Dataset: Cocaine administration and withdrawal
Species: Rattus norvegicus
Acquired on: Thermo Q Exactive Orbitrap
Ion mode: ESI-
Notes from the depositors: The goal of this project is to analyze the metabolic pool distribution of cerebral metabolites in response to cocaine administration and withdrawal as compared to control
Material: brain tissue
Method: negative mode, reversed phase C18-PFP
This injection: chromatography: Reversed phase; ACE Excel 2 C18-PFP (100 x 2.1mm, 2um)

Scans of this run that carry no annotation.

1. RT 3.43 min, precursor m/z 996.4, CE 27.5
951.2 13
957.0 25
958.1 8
964.3 35
965.1 46
966.2 100
967.0 14
971.9 62
972.6 80
973.7 18
977.7 50
978.6 14
981.1 74
986.5 9

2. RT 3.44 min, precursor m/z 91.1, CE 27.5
58.9 6
71.0 7
89.1 5
90.9 100

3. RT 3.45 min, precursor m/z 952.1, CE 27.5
892.3 5
898.2 8
907.0 16
907.7 13
912.9 16
913.7 18
919.3 10
922.2 96
923.0 9
928.1 100
929.0 17
934.2 12
936.9 47
937.5 34

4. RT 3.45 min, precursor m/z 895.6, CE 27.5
783.2 16
784.1 3
841.2 5
849.8 9
850.6 12
856.2 22
862.2 5
865.2 66
866.0 13
871.1 68
871.9 16
877.1 7
880.1 100
881.0 12

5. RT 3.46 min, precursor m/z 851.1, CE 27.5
717.6 1
730.7 1
739.7 100
740.5 11

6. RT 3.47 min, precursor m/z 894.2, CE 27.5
774.1 1
783.2 100
783.9 11
840.9 1
849.9 3
856.0 4
865.0 14
870.9 15
877.0 1
879.8 10

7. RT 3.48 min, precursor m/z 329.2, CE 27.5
116.0 5
249.2 1
253.3 6
254.2 5
255.2 1
267.1 3
271.1 100
272.2 18
284.3 2
285.3 5
286.3 2
293.1 2
311.1 34
312.2 7

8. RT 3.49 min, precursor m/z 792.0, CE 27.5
699.2 2
705.0 3
741.6 2
742.4 1
747.8 91
754.0 3
760.0 1
773.8 7
774.5 14
775.9 3
780.1 100
780.9 8
782.3 2
785.5 1

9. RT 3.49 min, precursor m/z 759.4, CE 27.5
378.0 8
650.4 10
700.5 18
703.8 24
704.8 14
709.8 14
739.1 38
739.8 13
743.9 100
744.6 13
746.3 27
748.1 74
749.0 8
750.2 13

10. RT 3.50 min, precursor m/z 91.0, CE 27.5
59.0 7
71.0 8
88.9 3
90.9 100

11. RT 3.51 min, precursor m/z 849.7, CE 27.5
708.5 3
739.4 22
760.5 4
761.1 4
775.7 7
780.8 4
789.8 6
790.4 3
793.9 5
794.6 12
811.5 13
812.4 3
816.2 100
836.7 3

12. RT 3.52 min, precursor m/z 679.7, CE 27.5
472.0 3
507.2 3
511.3 2
516.9 11
608.8 4
609.7 3
631.5 2
635.4 4
643.8 3
647.9 3
649.1 11
649.8 7
652.8 100
660.6 2

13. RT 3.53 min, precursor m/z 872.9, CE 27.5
761.0 3
780.4 8
785.9 9
812.1 3
827.9 15
828.5 44
829.2 13
840.5 3
854.7 31
855.6 34
856.3 3
860.4 11
861.0 100
862.1 5

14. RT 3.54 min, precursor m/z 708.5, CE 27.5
487.2 8
617.3 4
663.7 11
664.8 2
669.4 3
670.0 4
675.6 5
678.5 55
679.4 3
684.5 61
685.4 7
690.7 8
693.3 100
694.1 60

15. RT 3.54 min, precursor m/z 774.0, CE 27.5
543.0 2
689.1 2
703.5 2
717.0 5
726.3 5
751.0 2
753.9 5
754.5 8
755.3 2
757.9 3
758.6 100
760.3 5
761.4 2
762.9 12

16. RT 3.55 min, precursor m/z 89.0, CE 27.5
88.1 10
89.0 100

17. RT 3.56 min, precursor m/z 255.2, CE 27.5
129.0 11
130.9 8
164.2 10
181.9 21
191.3 6
193.2 15
195.1 11
207.9 9
211.1 49
211.9 26
225.0 22
237.0 52
238.4 11
255.3 100

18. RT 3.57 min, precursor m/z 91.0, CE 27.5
59.0 6
71.0 10
89.0 4
91.0 100

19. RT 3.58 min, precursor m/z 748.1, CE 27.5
516.9 13
667.0 8
688.8 10
692.6 11
703.6 100
704.5 8
710.0 10
711.1 16
714.3 90
715.0 36
727.9 9
732.6 82
736.8 19
737.4 10

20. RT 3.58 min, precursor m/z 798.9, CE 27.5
516.9 3
708.3 4
709.1 3
750.0 7
754.3 69
755.4 3
760.8 14
765.2 100
766.3 6
775.6 12
776.6 3
779.2 3
783.3 25
787.7 21

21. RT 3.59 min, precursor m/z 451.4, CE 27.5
225.1 100
226.1 11
309.3 2
333.3 2
351.2 3
367.3 13
368.4 2
433.4 53
434.4 16

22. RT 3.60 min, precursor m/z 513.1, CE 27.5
324.3 1
394.5 2
414.2 2
451.4 100
468.3 11
469.4 3
470.4 2
494.2 5
495.3 3
496.4 2
504.2 2

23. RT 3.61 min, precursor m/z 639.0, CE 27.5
506.9 11
516.8 50
517.6 10
594.2 6
599.9 13
603.2 66
603.8 46
608.5 20
612.2 100
617.8 10
623.1 9
626.0 28
626.6 68
630.0 46

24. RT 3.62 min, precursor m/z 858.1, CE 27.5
715.7 1
725.0 3
737.5 2
746.4 84
747.3 100
796.9 1
826.5 1

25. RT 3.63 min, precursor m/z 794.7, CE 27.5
648.7 1
657.9 1
717.0 2
717.9 1
742.4 5
743.4 2
749.9 1
761.0 3
763.5 1
775.0 2
776.6 13
777.5 3
785.7 100
786.5 15

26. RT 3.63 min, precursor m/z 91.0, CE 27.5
59.0 5
70.9 7
89.0 4
91.0 100

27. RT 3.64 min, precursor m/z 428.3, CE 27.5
153.1 6
227.1 12
284.2 3
291.1 3
335.2 18
336.3 4
353.3 33
354.4 12
366.3 9
371.3 5
384.3 24
385.3 4
410.3 100
411.3 8

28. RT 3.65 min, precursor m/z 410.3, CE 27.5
127.9 28
145.9 2
219.2 11
263.1 56
264.2 9
281.1 58
282.2 7
329.1 5
348.3 5
366.2 4
367.1 2
374.3 4
392.3 100
393.3 14

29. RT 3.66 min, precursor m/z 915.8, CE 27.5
788.5 2
804.3 2
805.0 2
807.9 1
833.9 2
838.7 1
850.9 2
893.2 2
896.6 1
897.7 9
898.6 9
906.7 100
907.5 14
908.2 4

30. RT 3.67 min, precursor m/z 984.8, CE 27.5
828.5 2
900.7 24
901.5 5
905.0 2
909.7 67
910.5 17
918.3 7
919.2 4
927.1 6
966.7 100
967.5 15
971.6 3
972.6 3
973.8 2
